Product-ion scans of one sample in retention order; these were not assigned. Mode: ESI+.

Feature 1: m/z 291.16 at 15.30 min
1. mz[163.0423]=41
2. mz[227.1734]=41
3. mz[229.0684]=57
4. mz[231.1150]=104
5. mz[235.1525]=64
6. mz[245.0998]=183
7. mz[247.0835]=116
8. mz[249.0763]=122
9. mz[255.1336]=117
10. mz[263.0676]=147
11. mz[272.2438]=51
12. mz[273.0549]=999

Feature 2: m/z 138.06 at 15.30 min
1. mz[68.9203]=44
2. mz[81.9161]=62
3. mz[92.0299]=80
4. mz[95.0563]=52
5. mz[95.9121]=999
6. mz[96.8538]=500
7. mz[107.9598]=56
8. mz[108.9465]=53
9. mz[110.0317]=541
10. mz[120.0576]=587
11. mz[120.8900]=189

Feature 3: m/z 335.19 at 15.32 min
1. mz[261.1401]=49
2. mz[271.0747]=55
3. mz[289.0869]=155
4. mz[290.1954]=40
5. mz[299.1647]=186
6. mz[307.1058]=41
7. mz[317.0739]=999

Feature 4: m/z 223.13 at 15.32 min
1. mz[139.0498]=236
2. mz[159.1393]=41
3. mz[163.0383]=228
4. mz[165.0535]=161
5. mz[177.0689]=275
6. mz[179.0174]=45
7. mz[181.0162]=106
8. mz[187.0961]=93
9. mz[195.0364]=132
10. mz[205.0542]=999

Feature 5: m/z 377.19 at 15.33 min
1. mz[249.0995]=47
2. mz[299.2249]=44
3. mz[313.0612]=55
4. mz[315.1099]=43
5. mz[317.1654]=55
6. mz[330.2587]=49
7. mz[331.1595]=130
8. mz[333.1526]=64
9. mz[341.1569]=157
10. mz[358.1825]=88
11. mz[359.0222]=999
12. mz[360.1245]=83

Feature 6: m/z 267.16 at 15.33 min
1. mz[140.0721]=41
2. mz[203.0903]=58
3. mz[207.1269]=115
4. mz[221.1070]=200
5. mz[223.0855]=79
6. mz[225.1618]=74
7. mz[230.9499]=127
8. mz[239.1107]=118
9. mz[249.0716]=999

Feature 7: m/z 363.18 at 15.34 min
1. mz[299.1394]=72
2. mz[303.2433]=47
3. mz[317.0942]=152
4. mz[319.0912]=43
5. mz[326.2251]=104
6. mz[327.1039]=190
7. mz[344.2323]=354
8. mz[345.1889]=999
9. mz[346.0930]=68

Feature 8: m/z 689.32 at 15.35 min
1. mz[561.2946]=108
2. mz[562.2614]=62
3. mz[583.3050]=59
4. mz[603.2775]=65
5. mz[626.4467]=65
6. mz[627.0438]=61
7. mz[644.4151]=69
8. mz[645.1766]=111
9. mz[647.0042]=107
10. mz[653.0939]=247
11. mz[657.2270]=69
12. mz[670.3089]=326
13. mz[671.1789]=999
14. mz[672.1437]=156

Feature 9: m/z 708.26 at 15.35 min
1. mz[281.1385]=57
2. mz[618.3625]=48
3. mz[646.2684]=107
4. mz[651.6110]=60
5. mz[663.2372]=85
6. mz[664.1276]=83
7. mz[672.1147]=260
8. mz[673.1574]=116
9. mz[675.3223]=46
10. mz[676.0891]=78
11. mz[689.3314]=312
12. mz[690.1802]=999
13. mz[691.1864]=260
14. mz[699.4052]=58

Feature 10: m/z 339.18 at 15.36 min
1. mz[198.0929]=52
2. mz[274.9875]=50
3. mz[279.0806]=58
4. mz[292.9714]=120
5. mz[295.0748]=87
6. mz[303.1630]=162
7. mz[307.0010]=57
8. mz[311.1857]=164
9. mz[321.0998]=999
10. mz[322.0807]=84

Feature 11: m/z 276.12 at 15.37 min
1. mz[212.2393]=57
2. mz[216.1434]=103
3. mz[218.1122]=96
4. mz[230.1352]=317
5. mz[231.1120]=100
6. mz[232.0456]=141
7. mz[234.1061]=166
8. mz[240.0703]=66
9. mz[244.1050]=83
10. mz[247.0592]=65
11. mz[247.9677]=228
12. mz[257.0958]=203
13. mz[258.1081]=999
14. mz[258.9754]=396

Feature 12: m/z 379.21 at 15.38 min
1. mz[251.1029]=47
2. mz[315.2285]=56
3. mz[316.3100]=41
4. mz[319.1453]=73
5. mz[325.1188]=43
6. mz[333.0829]=153
7. mz[335.1634]=48
8. mz[343.1805]=175
9. mz[360.2463]=69
10. mz[361.0992]=999
11. mz[362.0360]=101

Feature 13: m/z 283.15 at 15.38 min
1. mz[134.0353]=46
2. mz[221.1901]=61
3. mz[223.1819]=115
4. mz[225.1210]=81
5. mz[237.0692]=149
6. mz[239.2249]=82
7. mz[241.1419]=80
8. mz[247.1129]=116
9. mz[255.1611]=109
10. mz[265.1418]=999

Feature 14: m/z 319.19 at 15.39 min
1. mz[245.2528]=40
2. mz[255.1499]=71
3. mz[259.1220]=72
4. mz[273.1264]=175
5. mz[275.0963]=47
6. mz[283.1912]=177
7. mz[301.1469]=999

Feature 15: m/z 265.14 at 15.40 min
1. mz[187.2017]=45
2. mz[191.0721]=56
3. mz[201.1264]=64
4. mz[205.0559]=114
5. mz[209.0216]=60
6. mz[219.0191]=182
7. mz[221.0060]=64
8. mz[223.0953]=72
9. mz[229.1232]=96
10. mz[237.0266]=95
11. mz[247.1630]=999
12. mz[248.1705]=48
13. mz[250.2499]=133

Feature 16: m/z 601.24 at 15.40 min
1. mz[367.1901]=63
2. mz[385.2237]=88
3. mz[455.2274]=92
4. mz[473.2089]=444
5. mz[474.2569]=158
6. mz[537.2850]=59
7. mz[539.2850]=75
8. mz[555.0172]=68
9. mz[556.0568]=73
10. mz[557.2338]=190
11. mz[565.1486]=242
12. mz[582.2480]=115
13. mz[583.2021]=999
14. mz[584.0421]=151

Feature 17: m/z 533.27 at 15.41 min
1. mz[405.0979]=48
2. mz[469.1147]=46
3. mz[471.1510]=58
4. mz[487.0862]=109
5. mz[489.2149]=104
6. mz[497.1308]=231
7. mz[498.2626]=56
8. mz[514.2548]=66
9. mz[515.1359]=999
10. mz[516.0929]=141

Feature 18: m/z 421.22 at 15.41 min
1. mz[293.0954]=50
2. mz[357.0980]=80
3. mz[361.2779]=46
4. mz[375.1660]=146
5. mz[377.1713]=64
6. mz[385.1896]=237
7. mz[389.0995]=60
8. mz[403.0955]=999
9. mz[404.0603]=130

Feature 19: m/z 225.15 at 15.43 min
1. mz[109.0352]=59
2. mz[147.0807]=57
3. mz[149.1196]=44
4. mz[161.0875]=65
5. mz[165.0169]=171
6. mz[166.8798]=47
7. mz[179.0239]=109
8. mz[181.0281]=135
9. mz[182.9829]=76
10. mz[189.2099]=159
11. mz[197.0322]=125
12. mz[206.0707]=64
13. mz[207.0634]=999

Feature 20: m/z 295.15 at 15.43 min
1. mz[231.1920]=51
2. mz[233.2766]=46
3. mz[235.1532]=137
4. mz[237.0159]=77
5. mz[249.1379]=184
6. mz[251.0401]=64
7. mz[253.0102]=82
8. mz[259.0747]=134
9. mz[262.9501]=62
10. mz[267.0073]=95
11. mz[276.0867]=78
12. mz[277.0777]=999
13. mz[278.0828]=88
14. mz[280.1425]=66

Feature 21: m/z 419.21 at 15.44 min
1. mz[291.1122]=85
2. mz[355.1821]=83
3. mz[359.1295]=70
4. mz[365.1311]=65
5. mz[373.1167]=169
6. mz[374.2227]=56
7. mz[375.1235]=84
8. mz[383.1523]=240
9. mz[400.3244]=57
10. mz[401.1469]=999
11. mz[402.1649]=92

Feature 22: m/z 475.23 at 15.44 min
1. mz[346.9128]=65
2. mz[403.2906]=41
3. mz[411.0521]=111
4. mz[413.2732]=75
5. mz[415.1311]=66
6. mz[421.1812]=78
7. mz[429.1443]=172
8. mz[430.0462]=47
9. mz[431.2860]=59
10. mz[438.7325]=185
11. mz[439.2457]=156
12. mz[456.3393]=256
13. mz[457.1745]=999
14. mz[458.2314]=65

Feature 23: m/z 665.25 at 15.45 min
1. mz[257.0543]=94
2. mz[405.1673]=189
3. mz[431.1135]=999
4. mz[432.2232]=75
5. mz[519.2645]=94
6. mz[537.2054]=260
7. mz[538.1936]=58
8. mz[620.2584]=97
9. mz[621.1979]=116
10. mz[628.6860]=164
11. mz[633.9513]=75
12. mz[646.2817]=250
13. mz[647.1252]=766
14. mz[648.0886]=134

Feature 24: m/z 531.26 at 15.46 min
1. mz[403.1182]=84
2. mz[467.2055]=76
3. mz[469.1797]=77
4. mz[485.1915]=142
5. mz[487.1135]=72
6. mz[495.1530]=188
7. mz[512.1115]=57
8. mz[513.1114]=999
9. mz[514.2003]=79

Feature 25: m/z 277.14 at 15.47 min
1. mz[199.0297]=94
2. mz[203.0711]=143
3. mz[213.2000]=77
4. mz[215.1662]=45
5. mz[217.1372]=136
6. mz[221.0362]=45
7. mz[223.2029]=50
8. mz[231.0795]=270
9. mz[233.0679]=56
10. mz[235.0916]=185
11. mz[241.0857]=225
12. mz[247.2906]=47
13. mz[249.1683]=129
14. mz[259.0952]=999

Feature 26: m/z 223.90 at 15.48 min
1. mz[149.0031]=59
2. mz[163.0096]=218
3. mz[164.0386]=55
4. mz[164.9597]=237
5. mz[177.0381]=193
6. mz[178.0371]=92
7. mz[180.1546]=55
8. mz[181.0939]=137
9. mz[183.0176]=68
10. mz[187.2314]=68
11. mz[195.0555]=159
12. mz[196.1986]=55
13. mz[205.0669]=999
14. mz[206.0533]=453

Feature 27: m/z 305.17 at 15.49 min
1. mz[151.0246]=59
2. mz[207.0721]=44
3. mz[227.2165]=45
4. mz[231.1076]=57
5. mz[241.0638]=53
6. mz[243.1074]=48
7. mz[245.1820]=103
8. mz[259.0683]=128
9. mz[261.0486]=41
10. mz[263.1760]=72
11. mz[269.1157]=146
12. mz[277.0914]=77
13. mz[286.2348]=48
14. mz[287.0179]=999

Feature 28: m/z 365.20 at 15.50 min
1. mz[301.1988]=67
2. mz[303.1472]=57
3. mz[305.2149]=55
4. mz[319.1001]=183
5. mz[329.0936]=179
6. mz[346.1569]=105
7. mz[347.0954]=999
8. mz[348.0287]=72

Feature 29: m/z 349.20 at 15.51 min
1. mz[285.0820]=71
2. mz[289.1417]=59
3. mz[295.1370]=52
4. mz[303.1439]=139
5. mz[305.1006]=53
6. mz[313.1035]=170
7. mz[321.1220]=48
8. mz[331.0836]=999
9. mz[332.0961]=58

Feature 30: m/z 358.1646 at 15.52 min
1. mz[294.1132]=42
2. mz[295.0199]=85
3. mz[311.3351]=47
4. mz[312.2249]=116
5. mz[313.1673]=154
6. mz[314.1428]=44
7. mz[322.2786]=73
8. mz[323.1073]=999
9. mz[330.1367]=44
10. mz[339.1070]=209
11. mz[340.1259]=670
12. mz[341.0355]=292
13. mz[348.7408]=43

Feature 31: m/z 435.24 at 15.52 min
1. mz[361.1461]=54
2. mz[371.0798]=86
3. mz[373.1462]=54
4. mz[375.1971]=54
5. mz[389.1353]=170
6. mz[390.0656]=44
7. mz[391.2457]=74
8. mz[399.1407]=211
9. mz[399.9479]=41
10. mz[416.2695]=89
11. mz[417.1306]=999
12. mz[418.1179]=84

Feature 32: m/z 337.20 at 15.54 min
1. mz[207.1377]=60
2. mz[235.1609]=290
3. mz[275.0945]=40
4. mz[277.0796]=64
5. mz[291.1499]=173
6. mz[293.0944]=45
7. mz[301.1774]=140
8. mz[305.2330]=80
9. mz[309.1086]=50
10. mz[319.1205]=999

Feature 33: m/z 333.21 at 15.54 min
1. mz[259.1022]=41
2. mz[269.0435]=68
3. mz[273.0482]=78
4. mz[287.0946]=183
5. mz[289.1588]=52
6. mz[291.1411]=47
7. mz[297.1649]=200
8. mz[305.1221]=41
9. mz[315.0995]=999

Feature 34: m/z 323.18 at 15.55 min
1. mz[221.1452]=60
2. mz[235.1046]=176
3. mz[245.2345]=68
4. mz[249.1057]=88
5. mz[263.0559]=638
6. mz[265.0920]=52
7. mz[267.2170]=89
8. mz[277.0814]=494
9. mz[281.1637]=85
10. mz[287.0663]=174
11. mz[291.1694]=185
12. mz[295.1146]=409
13. mz[305.0186]=999
14. mz[306.3012]=70

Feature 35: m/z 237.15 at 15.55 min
1. mz[149.0652]=51
2. mz[159.1413]=60
3. mz[163.1683]=52
4. mz[173.0397]=89
5. mz[175.1369]=45
6. mz[177.1070]=160
7. mz[179.0676]=69
8. mz[191.0876]=240
9. mz[195.0344]=111
10. mz[201.0432]=69
11. mz[209.1584]=88
12. mz[219.0766]=999
13. mz[220.0915]=53

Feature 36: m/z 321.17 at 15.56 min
1. mz[233.0777]=40
2. mz[247.1610]=45
3. mz[257.1233]=57
4. mz[259.2013]=52
5. mz[261.0516]=120
6. mz[275.0454]=182
7. mz[277.2145]=52
8. mz[285.1360]=157
9. mz[293.2224]=54
10. mz[303.0267]=999

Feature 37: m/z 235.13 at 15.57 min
1. mz[161.0094]=61
2. mz[175.0837]=126
3. mz[176.9682]=999
4. mz[178.9784]=137
5. mz[189.1046]=137
6. mz[191.1274]=50
7. mz[192.9758]=87
8. mz[199.2398]=52
9. mz[207.1245]=57
10. mz[217.0849]=586

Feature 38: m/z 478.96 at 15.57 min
1. mz[332.9202]=111
2. mz[347.1852]=51
3. mz[351.1187]=41
4. mz[387.2328]=44
5. mz[397.1559]=58
6. mz[415.0968]=143
7. mz[416.0983]=65
8. mz[417.2037]=74
9. mz[432.9816]=141
10. mz[434.1327]=101
11. mz[442.1450]=102
12. mz[443.0896]=281
13. mz[460.1698]=757
14. mz[461.0919]=999

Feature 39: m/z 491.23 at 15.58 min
1. mz[345.2270]=40
2. mz[363.1826]=77
3. mz[427.1855]=133
4. mz[429.2027]=47
5. mz[437.3040]=77
6. mz[445.1152]=91
7. mz[446.1195]=47
8. mz[455.0943]=295
9. mz[456.0114]=55
10. mz[459.0555]=49
11. mz[473.1183]=999
12. mz[473.9667]=121

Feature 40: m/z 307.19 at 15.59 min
1. mz[231.1986]=48
2. mz[237.0464]=103
3. mz[243.0924]=63
4. mz[247.1740]=79
5. mz[249.1350]=81
6. mz[260.1606]=140
7. mz[261.1989]=173
8. mz[263.0881]=76
9. mz[265.2602]=56
10. mz[271.0853]=159
11. mz[279.0257]=53
12. mz[288.1427]=89
13. mz[289.1202]=999

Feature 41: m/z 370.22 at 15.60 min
1. mz[171.1191]=55
2. mz[307.1249]=103
3. mz[308.1918]=60
4. mz[310.1625]=999
5. mz[324.2256]=294
6. mz[325.1856]=188
7. mz[326.3984]=80
8. mz[333.1444]=53
9. mz[334.0665]=156
10. mz[335.1542]=192
11. mz[342.9430]=58
12. mz[351.2308]=168
13. mz[352.1379]=875
14. mz[352.9869]=946

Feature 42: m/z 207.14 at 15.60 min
1. mz[109.0528]=85
2. mz[123.0059]=138
3. mz[136.9783]=61
4. mz[147.0288]=187
5. mz[149.0261]=94
6. mz[151.0419]=133
7. mz[161.0237]=129
8. mz[164.9809]=280
9. mz[179.0754]=386
10. mz[189.1042]=999
11. mz[189.9745]=62
12. mz[192.1737]=43

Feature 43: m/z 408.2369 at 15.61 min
1. mz[344.1007]=87
2. mz[344.8763]=141
3. mz[345.3875]=77
4. mz[348.1385]=88
5. mz[362.1162]=121
6. mz[362.9679]=184
7. mz[364.2073]=45
8. mz[364.8603]=49
9. mz[372.1994]=180
10. mz[373.1026]=187
11. mz[376.0325]=46
12. mz[390.1729]=999
13. mz[391.0812]=695
14. mz[400.1064]=42

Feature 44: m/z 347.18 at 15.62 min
1. mz[269.1899]=51
2. mz[273.1149]=60
3. mz[283.2084]=55
4. mz[287.1909]=68
5. mz[301.1934]=123
6. mz[303.0799]=47
7. mz[311.1221]=162
8. mz[329.0797]=999
9. mz[330.1625]=60

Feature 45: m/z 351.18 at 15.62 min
1. mz[287.1839]=72
2. mz[289.1385]=66
3. mz[291.1443]=64
4. mz[297.1234]=42
5. mz[305.1459]=185
6. mz[306.1798]=75
7. mz[309.2000]=53
8. mz[315.1400]=223
9. mz[323.2564]=53
10. mz[332.2366]=47
11. mz[333.1029]=999
12. mz[334.0678]=76

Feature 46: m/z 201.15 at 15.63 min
1. mz[128.9935]=47
2. mz[131.1317]=54
3. mz[140.9909]=66
4. mz[145.0649]=97
5. mz[155.1273]=59
6. mz[157.0811]=61
7. mz[159.0760]=213
8. mz[159.9983]=43
9. mz[165.0037]=75
10. mz[173.1058]=435
11. mz[183.0391]=999

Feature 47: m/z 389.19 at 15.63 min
1. mz[261.1779]=51
2. mz[262.0763]=55
3. mz[325.0980]=75
4. mz[329.1328]=76
5. mz[343.2221]=92
6. mz[344.2609]=47
7. mz[345.1284]=44
8. mz[353.0841]=172
9. mz[357.1060]=54
10. mz[361.2840]=69
11. mz[371.1116]=999

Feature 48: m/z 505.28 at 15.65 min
1. mz[377.1829]=112
2. mz[441.2092]=59
3. mz[443.2785]=52
4. mz[445.1878]=65
5. mz[447.3477]=68
6. mz[451.2393]=73
7. mz[459.0807]=151
8. mz[461.1644]=104
9. mz[469.1868]=196
10. mz[477.1249]=41
11. mz[487.0995]=999
12. mz[488.0566]=172

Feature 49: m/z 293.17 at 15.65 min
1. mz[219.1214]=90
2. mz[231.2319]=41
3. mz[233.1730]=69
4. mz[247.1658]=195
5. mz[251.1860]=57
6. mz[257.2462]=104
7. mz[265.0710]=97
8. mz[275.1075]=999

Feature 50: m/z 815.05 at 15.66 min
1. mz[592.8566]=108
2. mz[657.2833]=125
3. mz[751.5110]=184
4. mz[760.2355]=179
5. mz[769.4211]=162
6. mz[770.2614]=246
7. mz[771.1216]=122
8. mz[771.7306]=161
9. mz[777.9348]=108
10. mz[778.7731]=681
11. mz[779.5662]=114
12. mz[784.0665]=90
13. mz[796.3495]=999
14. mz[797.1330]=612

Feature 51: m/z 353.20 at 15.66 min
1. mz[207.0840]=54
2. mz[252.9474]=54
3. mz[289.1623]=50
4. mz[293.1747]=52
5. mz[307.0814]=140
6. mz[309.0393]=48
7. mz[317.1373]=186
8. mz[325.2678]=67
9. mz[334.2035]=54
10. mz[335.0405]=999
11. mz[336.1913]=120

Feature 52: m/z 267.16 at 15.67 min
1. mz[139.0519]=81
2. mz[140.0850]=59
3. mz[151.0927]=54
4. mz[163.0455]=65
5. mz[193.1524]=63
6. mz[195.0462]=171
7. mz[207.0513]=164
8. mz[211.0735]=67
9. mz[221.1319]=129
10. mz[225.0408]=67
11. mz[231.0222]=143
12. mz[235.1131]=77
13. mz[239.1736]=96
14. mz[249.0919]=999

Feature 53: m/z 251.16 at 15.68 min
1. mz[177.0573]=55
2. mz[187.0497]=60
3. mz[191.1659]=47
4. mz[205.1163]=199
5. mz[207.1523]=50
6. mz[215.0237]=80
7. mz[222.9862]=52
8. mz[233.0617]=999

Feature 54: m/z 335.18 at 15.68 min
1. mz[257.1689]=46
2. mz[271.2074]=75
3. mz[273.1177]=54
4. mz[275.2407]=71
5. mz[281.0835]=85
6. mz[289.1288]=157
7. mz[299.0323]=184
8. mz[317.1364]=999

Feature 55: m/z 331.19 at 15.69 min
1. mz[257.0059]=49
2. mz[267.0793]=43
3. mz[271.1110]=87
4. mz[285.0882]=166
5. mz[287.1530]=44
6. mz[295.2113]=156
7. mz[303.1744]=56
8. mz[313.0968]=999

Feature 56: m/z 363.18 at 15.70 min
1. mz[299.2067]=76
2. mz[301.0703]=43
3. mz[303.1701]=41
4. mz[317.1619]=188
5. mz[327.0813]=166
6. mz[335.2710]=44
7. mz[344.2988]=62
8. mz[345.0939]=999
9. mz[346.0283]=73

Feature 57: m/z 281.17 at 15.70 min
1. mz[193.0086]=41
2. mz[207.1696]=46
3. mz[221.0851]=115
4. mz[235.2168]=197
5. mz[237.1468]=48
6. mz[239.2700]=51
7. mz[245.1060]=146
8. mz[253.0591]=62
9. mz[263.0919]=999
10. mz[263.9376]=49

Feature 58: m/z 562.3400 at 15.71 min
1. mz[435.2386]=79
2. mz[499.1789]=42
3. mz[508.2531]=111
4. mz[516.0194]=57
5. mz[517.1409]=48
6. mz[518.2104]=58
7. mz[526.2287]=477
8. mz[527.1818]=118
9. mz[543.3048]=107
10. mz[544.2004]=999
11. mz[545.1429]=276

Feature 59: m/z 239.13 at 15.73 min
1. mz[163.0410]=945
2. mz[179.0392]=964
3. mz[181.0452]=61
4. mz[193.0970]=134
5. mz[195.0954]=47
6. mz[196.9339]=136
7. mz[203.2052]=69
8. mz[210.9277]=123
9. mz[221.0047]=999
10. mz[222.0644]=43

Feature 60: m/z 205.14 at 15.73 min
1. mz[86.8849]=999
2. mz[121.0466]=56
3. mz[127.0562]=48
4. mz[144.9374]=160
5. mz[146.9914]=40
6. mz[149.0394]=70
7. mz[158.9949]=150
8. mz[160.8976]=99
9. mz[163.0505]=190
10. mz[163.8440]=42
11. mz[177.1009]=273
12. mz[187.0340]=624
13. mz[188.0558]=60

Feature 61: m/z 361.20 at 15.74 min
1. mz[242.1957]=113
2. mz[297.1819]=79
3. mz[299.1032]=67
4. mz[301.0989]=56
5. mz[315.1309]=151
6. mz[317.1227]=61
7. mz[325.0796]=185
8. mz[333.0903]=51
9. mz[342.3065]=73
10. mz[343.1235]=999

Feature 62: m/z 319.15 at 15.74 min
1. mz[213.0939]=49
2. mz[231.0980]=44
3. mz[255.1086]=92
4. mz[257.1297]=57
5. mz[259.1004]=103
6. mz[265.1793]=51
7. mz[273.0901]=185
8. mz[275.1467]=55
9. mz[277.0989]=51
10. mz[283.0191]=252
11. mz[291.0797]=53
12. mz[301.0560]=999

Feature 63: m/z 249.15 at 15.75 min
1. mz[161.0056]=42
2. mz[175.0607]=52
3. mz[185.0570]=53
4. mz[186.9820]=66
5. mz[189.1167]=122
6. mz[193.0730]=47
7. mz[202.9767]=232
8. mz[205.0262]=65
9. mz[207.0475]=67
10. mz[213.1479]=83
11. mz[221.1091]=45
12. mz[231.0463]=999

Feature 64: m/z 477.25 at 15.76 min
1. mz[349.1269]=73
2. mz[413.2657]=141
3. mz[414.0207]=72
4. mz[415.1122]=47
5. mz[417.0023]=71
6. mz[423.2488]=61
7. mz[431.3526]=118
8. mz[432.1743]=48
9. mz[433.2325]=60
10. mz[441.1136]=241
11. mz[442.2266]=66
12. mz[458.1796]=242
13. mz[459.1450]=999
14. mz[460.0800]=114

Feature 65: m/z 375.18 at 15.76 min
1. mz[297.1796]=40
2. mz[311.1640]=54
3. mz[313.1840]=54
4. mz[315.1519]=55
5. mz[328.2403]=53
6. mz[329.0842]=131
7. mz[331.2220]=61
8. mz[339.0916]=114
9. mz[347.0878]=47
10. mz[356.2239]=128
11. mz[357.1322]=999
12. mz[358.0823]=69

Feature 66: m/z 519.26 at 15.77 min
1. mz[391.2576]=135
2. mz[437.3393]=41
3. mz[455.1082]=65
4. mz[457.1337]=52
5. mz[459.2187]=42
6. mz[465.2328]=66
7. mz[473.1028]=115
8. mz[474.1308]=50
9. mz[475.2676]=82
10. mz[483.1264]=276
11. mz[483.8898]=51
12. mz[486.9850]=56
13. mz[501.0844]=999
14. mz[501.9994]=137

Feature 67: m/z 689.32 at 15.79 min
1. mz[389.0089]=74
2. mz[561.2119]=140
3. mz[562.0887]=74
4. mz[562.6451]=90
5. mz[591.3961]=79
6. mz[627.1536]=83
7. mz[643.0513]=113
8. mz[645.3438]=103
9. mz[652.1249]=157
10. mz[653.2594]=233
11. mz[657.0599]=151
12. mz[670.4138]=164
13. mz[671.1277]=999
14. mz[672.1057]=170

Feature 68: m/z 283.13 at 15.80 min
1. mz[223.0719]=94
2. mz[237.0841]=284
3. mz[247.1605]=76
4. mz[255.1273]=710
5. mz[265.1462]=999

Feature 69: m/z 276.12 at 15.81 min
1. mz[178.1237]=43
2. mz[214.1230]=56
3. mz[216.0887]=87
4. mz[217.1472]=44
5. mz[230.2031]=157
6. mz[231.0146]=52
7. mz[231.8719]=58
8. mz[234.1021]=56
9. mz[244.0762]=123
10. mz[246.2710]=52
11. mz[248.1360]=207
12. mz[257.1276]=244
13. mz[258.0694]=999
14. mz[258.9089]=147

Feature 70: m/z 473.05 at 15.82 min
1. mz[327.1626]=65
2. mz[409.1971]=74
3. mz[411.1307]=42
4. mz[419.2156]=55
5. mz[427.0876]=86
6. mz[428.0642]=44
7. mz[429.1376]=54
8. mz[436.2780]=110
9. mz[437.0843]=267
10. mz[454.1210]=276
11. mz[455.0079]=999

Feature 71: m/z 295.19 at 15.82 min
1. mz[249.0726]=157
2. mz[251.1373]=63
3. mz[253.0289]=69
4. mz[259.0177]=162
5. mz[262.9943]=54
6. mz[266.9657]=79
7. mz[277.0858]=999
8. mz[277.9836]=74

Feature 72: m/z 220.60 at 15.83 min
1. mz[136.9678]=129
2. mz[160.9767]=231
3. mz[165.1411]=107
4. mz[174.0880]=106
5. mz[175.0156]=199
6. mz[176.0434]=164
7. mz[178.0414]=119
8. mz[179.0822]=224
9. mz[191.9835]=159
10. mz[193.1066]=195
11. mz[202.0462]=758
12. mz[202.9727]=999
13. mz[204.1252]=151
14. mz[206.0865]=171

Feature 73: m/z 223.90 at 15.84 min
1. mz[117.0612]=71
2. mz[149.0748]=82
3. mz[153.0292]=69
4. mz[162.9920]=357
5. mz[165.0134]=176
6. mz[167.0341]=95
7. mz[177.0240]=262
8. mz[178.1886]=92
9. mz[180.9888]=184
10. mz[182.9622]=57
11. mz[195.0617]=170
12. mz[196.1100]=111
13. mz[205.0709]=999
14. mz[206.1085]=381

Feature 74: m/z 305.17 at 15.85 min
1. mz[227.1178]=40
2. mz[241.1553]=59
3. mz[245.1335]=83
4. mz[247.1279]=75
5. mz[259.1281]=167
6. mz[261.0110]=85
7. mz[263.0812]=68
8. mz[269.0634]=130
9. mz[277.1881]=91
10. mz[286.3589]=43
11. mz[287.0666]=999
12. mz[305.1668]=51

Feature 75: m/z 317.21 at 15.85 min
1. mz[213.1634]=57
2. mz[214.1332]=90
3. mz[217.0506]=52
4. mz[252.9900]=56
5. mz[256.9654]=84
6. mz[259.0782]=40
7. mz[271.1692]=178
8. mz[273.1305]=77
9. mz[275.2770]=44
10. mz[281.1442]=182
11. mz[289.2555]=86
12. mz[299.0785]=999

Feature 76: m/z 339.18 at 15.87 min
1. mz[167.1574]=77
2. mz[277.1757]=55
3. mz[279.0390]=54
4. mz[284.9989]=40
5. mz[293.0642]=118
6. mz[294.1897]=49
7. mz[303.1856]=153
8. mz[311.1714]=57
9. mz[321.1146]=999
10. mz[322.0426]=72

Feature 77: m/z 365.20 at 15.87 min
1. mz[301.1164]=53
2. mz[305.1639]=44
3. mz[319.0965]=155
4. mz[320.1435]=51
5. mz[329.1473]=211
6. mz[337.2084]=45
7. mz[346.2408]=99
8. mz[347.1290]=999
9. mz[348.0961]=66

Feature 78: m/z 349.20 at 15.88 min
1. mz[204.0717]=57
2. mz[270.9962]=63
3. mz[285.0644]=65
4. mz[289.0627]=84
5. mz[292.9970]=63
6. mz[303.0609]=157
7. mz[305.1583]=42
8. mz[313.1056]=172
9. mz[330.3553]=51
10. mz[331.0789]=999

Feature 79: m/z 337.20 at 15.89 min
1. mz[150.9831]=113
2. mz[189.1223]=85
3. mz[191.1281]=65
4. mz[207.1561]=133
5. mz[235.1438]=856
6. mz[249.1048]=92
7. mz[273.1666]=60
8. mz[277.0587]=96
9. mz[287.1462]=81
10. mz[291.0249]=147
11. mz[293.0570]=54
12. mz[301.1708]=210
13. mz[305.1574]=261
14. mz[319.0641]=999

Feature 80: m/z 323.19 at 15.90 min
1. mz[235.1821]=42
2. mz[249.0487]=49
3. mz[259.1867]=51
4. mz[261.1356]=79
5. mz[263.1152]=88
6. mz[277.0239]=151
7. mz[279.0670]=55
8. mz[281.0613]=50
9. mz[287.1600]=218
10. mz[295.2018]=66
11. mz[305.1231]=999
12. mz[306.1503]=85

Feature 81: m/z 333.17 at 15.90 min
1. mz[259.1651]=46
2. mz[269.1284]=57
3. mz[273.2420]=60
4. mz[287.0971]=165
5. mz[289.2244]=47
6. mz[297.0573]=161
7. mz[305.1702]=61
8. mz[315.0985]=999

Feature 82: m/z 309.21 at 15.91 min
1. mz[231.0585]=43
2. mz[239.0087]=53
3. mz[245.2210]=47
4. mz[249.1489]=48
5. mz[251.1640]=44
6. mz[263.0619]=163
7. mz[265.0856]=61
8. mz[267.0529]=41
9. mz[273.1217]=179
10. mz[277.0398]=41
11. mz[281.1128]=58
12. mz[291.0049]=999
13. mz[292.1307]=48

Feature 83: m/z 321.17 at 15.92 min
1. mz[257.1308]=60
2. mz[259.1861]=42
3. mz[261.0660]=47
4. mz[275.2013]=158
5. mz[285.1359]=198
6. mz[293.0887]=61
7. mz[303.0631]=999

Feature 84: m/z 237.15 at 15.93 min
1. mz[163.0560]=48
2. mz[173.0242]=56
3. mz[177.0513]=75
4. mz[191.1471]=260
5. mz[193.0735]=42
6. mz[195.0716]=120
7. mz[209.0806]=62
8. mz[219.0625]=999
9. mz[222.1752]=43

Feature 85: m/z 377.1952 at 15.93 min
1. mz[248.9254]=44
2. mz[313.2837]=49
3. mz[317.1139]=45
4. mz[331.0853]=160
5. mz[333.1659]=46
6. mz[341.1289]=113
7. mz[349.0876]=41
8. mz[358.1042]=92
9. mz[359.0808]=999
10. mz[360.0124]=67

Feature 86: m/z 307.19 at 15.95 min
1. mz[191.0437]=41
2. mz[209.1853]=60
3. mz[233.1672]=67
4. mz[243.1208]=55
5. mz[247.0322]=58
6. mz[251.0911]=87
7. mz[261.0653]=156
8. mz[263.0867]=52
9. mz[271.1062]=147
10. mz[275.0964]=85
11. mz[279.0702]=46
12. mz[288.1668]=46
13. mz[289.0643]=999

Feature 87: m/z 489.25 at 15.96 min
1. mz[361.0538]=90
2. mz[425.2369]=90
3. mz[427.2438]=121
4. mz[431.1284]=53
5. mz[435.1478]=53
6. mz[443.1039]=83
7. mz[445.1591]=52
8. mz[453.1676]=226
9. mz[470.1816]=102
10. mz[471.1034]=999
11. mz[471.6867]=44
12. mz[472.2932]=88

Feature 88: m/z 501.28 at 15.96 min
1. mz[373.1606]=143
2. mz[437.1615]=64
3. mz[439.1409]=59
4. mz[441.1878]=65
5. mz[447.0508]=45
6. mz[455.1971]=139
7. mz[457.3525]=70
8. mz[465.1847]=215
9. mz[483.1411]=999
10. mz[484.1864]=93

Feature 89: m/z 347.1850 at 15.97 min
1. mz[283.1969]=65
2. mz[287.1475]=61
3. mz[301.1490]=194
4. mz[303.0943]=43
5. mz[311.0878]=142
6. mz[319.0338]=71
7. mz[329.0563]=999
8. mz[329.8612]=69

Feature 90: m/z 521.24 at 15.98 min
1. mz[267.0215]=50
2. mz[393.4078]=50
3. mz[431.4114]=47
4. mz[457.2055]=109
5. mz[459.2076]=121
6. mz[466.7198]=48
7. mz[467.2910]=53
8. mz[475.1255]=203
9. mz[476.1235]=82
10. mz[485.2113]=246
11. mz[493.3877]=48
12. mz[502.3129]=200
13. mz[503.2063]=999
14. mz[504.1889]=116

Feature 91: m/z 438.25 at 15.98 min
1. mz[243.0781]=77
2. mz[291.3488]=85
3. mz[375.0890]=187
4. mz[376.1327]=79
5. mz[392.2809]=214
6. mz[393.0788]=286
7. mz[394.1358]=95
8. mz[402.0242]=101
9. mz[402.8974]=316
10. mz[410.1038]=126
11. mz[419.0275]=163
12. mz[420.1135]=999
13. mz[421.1070]=687
14. mz[429.5207]=82

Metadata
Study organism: Coral reef sea water
MS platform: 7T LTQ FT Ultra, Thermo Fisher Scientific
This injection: method: reverse phase LC, positive ESI, FT-ICR; material: seawater dissolved organic matter extract; treatment: off reef seawater; setting: near-shore hard bottom reef
Study: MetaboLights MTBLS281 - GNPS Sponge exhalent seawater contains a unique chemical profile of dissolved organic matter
